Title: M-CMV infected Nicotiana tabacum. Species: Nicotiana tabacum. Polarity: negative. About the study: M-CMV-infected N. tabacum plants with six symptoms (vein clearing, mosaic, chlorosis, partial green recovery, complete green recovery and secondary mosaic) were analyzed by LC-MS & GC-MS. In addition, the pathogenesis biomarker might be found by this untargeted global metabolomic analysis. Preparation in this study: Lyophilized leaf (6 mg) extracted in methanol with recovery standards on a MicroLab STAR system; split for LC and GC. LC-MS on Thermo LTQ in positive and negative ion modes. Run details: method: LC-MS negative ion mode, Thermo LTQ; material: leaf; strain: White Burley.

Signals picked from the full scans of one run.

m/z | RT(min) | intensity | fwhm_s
536.8 | 3.96 | 7.3e2 | 3
601.5 | 3.97 | 7.0e3 | 2
300.3 | 3.97 | 4.0e3 | 2
631.4 | 3.97 | 1.3e3 | 3
252.3 | 3.97 | 9.1e2 | 15
270.2 | 3.97 | 8.8e2 | 17
286.3 | 3.98 | 1.1e3 | 3
438.5 | 3.98 | 1.0e3 | 3
623.3 | 3.98 | 1.0e3 | 4
531.2 | 3.98 | 7.6e2 | 5
389.2 | 3.99 | 2.7e3 | 3
289.1 | 4.00 | 1.9e3 | 3
841.4 | 4.00 | 1.4e3 | 3
96.2 | 4.00 | 1.2e3 | 5
657.4 | 4.00 | 8.7e2 | 16
615.3 | 4.00 | 8.4e2 | 3
579.4 | 4.00 | 8.0e2 | 6
469.3 | 4.00 | 7.4e2 | 11
805.4 | 4.00 | 3.1e3 | 3
489.3 | 4.00 | 1.3e3 | 4
818.6 | 4.00 | 1.1e3 | 6
871.3 | 4.00 | 8.7e2 | 3
265.1 | 4.01 | 7.4e3 | 2
387.2 | 4.01 | 2.2e3 | 3
396.3 | 4.01 | 9.0e2 | 19
262.0 | 4.01 | 7.9e2 | 11
136.0 | 4.02 | 2.6e3 | 147
821.4 | 4.02 | 2.4e3 | 5
310.1 | 4.02 | 1.8e3 | 2
388.4 | 4.02 | 1.2e3 | 4
390.2 | 4.02 | 1.2e3 | 2
655.4 | 4.02 | 1.0e3 | 2
575.0 | 4.02 | 1.0e3 | 2
206.2 | 4.02 | 9.4e2 | 18
314.2 | 4.02 | 9.4e2 | 4
535.3 | 4.02 | 9.0e2 | 10
374.2 | 4.02 | 8.7e2 | 16
481.5 | 4.02 | 8.2e2 | 6
479.5 | 4.02 | 8.1e2 | 2
410.2 | 4.02 | 7.8e2 | 5
291.2 | 4.03 | 2.8e3 | 2
634.5 | 4.03 | 1.1e3 | 4
419.4 | 4.03 | 1.0e3 | 2
679.3 | 4.03 | 9.7e2 | 3
407.1 | 4.03 | 9.4e2 | 8
337.2 | 4.03 | 9.0e2 | 9
533.4 | 4.03 | 9.0e2 | 4
441.3 | 4.03 | 8.3e2 | 5
493.4 | 4.03 | 7.2e2 | 11
474.4 | 4.04 | 2.0e3 | 3
417.0 | 4.04 | 1.3e3 | 6
391.2 | 4.04 | 1.1e3 | 3
499.1 | 4.04 | 8.7e2 | 2
645.3 | 4.04 | 8.2e2 | 5
408.4 | 4.04 | 8.1e2 | 3
434.3 | 4.04 | 8.0e2 | 10
246.1 | 4.04 | 7.7e2 | 15
298.5 | 4.04 | 7.2e2 | 3
430.4 | 4.04 | 1.6e3 | 6
451.2 | 4.04 | 1.6e3 | 2
536.3 | 4.04 | 9.4e2 | 5
577.3 | 4.04 | 9.2e2 | 10
417.4 | 4.04 | 9.2e2 | 3
508.9 | 4.04 | 8.0e2 | 6
526.9 | 4.04 | 7.2e2 | 4
395.2 | 4.05 | 2.9e3 | 3
178.3 | 4.05 | 1.7e3 | 6
156.1 | 4.05 | 1.0e3 | 39
674.5 | 4.05 | 1.0e3 | 2
597.2 | 4.05 | 7.9e2 | 8
491.4 | 4.06 | 1.8e3 | 4
599.3 | 4.06 | 9.0e2 | 3
463.3 | 4.06 | 8.9e2 | 8
364.9 | 4.06 | 8.9e2 | 5
519.5 | 4.06 | 8.7e2 | 4
452.5 | 4.06 | 8.3e2 | 6
366.2 | 4.06 | 8.2e2 | 2
424.2 | 4.06 | 7.3e2 | 7
285.2 | 4.07 | 3.0e3 | 2
564.4 | 4.07 | 2.2e3 | 3
457.5 | 4.07 | 1.4e3 | 3
492.4 | 4.07 | 1.1e3 | 6
399.3 | 4.07 | 1.0e3 | 7
418.6 | 4.07 | 9.0e2 | 4
516.6 | 4.07 | 8.4e2 | 3
370.4 | 4.07 | 8.4e2 | 9
224.2 | 4.07 | 8.0e2 | 6
236.3 | 4.07 | 7.4e2 | 17
265.1 | 4.08 | 2.9e3 | 2
849.4 | 4.08 | 2.9e3 | 2
111.1 | 4.08 | 2.8e3 | 10
471.4 | 4.08 | 2.2e3 | 5
264.3 | 4.08 | 2.1e3 | 2
211.1 | 4.08 | 1.7e3 | 3
86.2 | 4.08 | 1.4e3 | 20
356.9 | 4.08 | 1.4e3 | 4
305.2 | 4.08 | 1.2e3 | 5
338.4 | 4.08 | 1.2e3 | 4
296.2 | 4.08 | 1.1e3 | 2
312.3 | 4.08 | 9.9e2 | 7
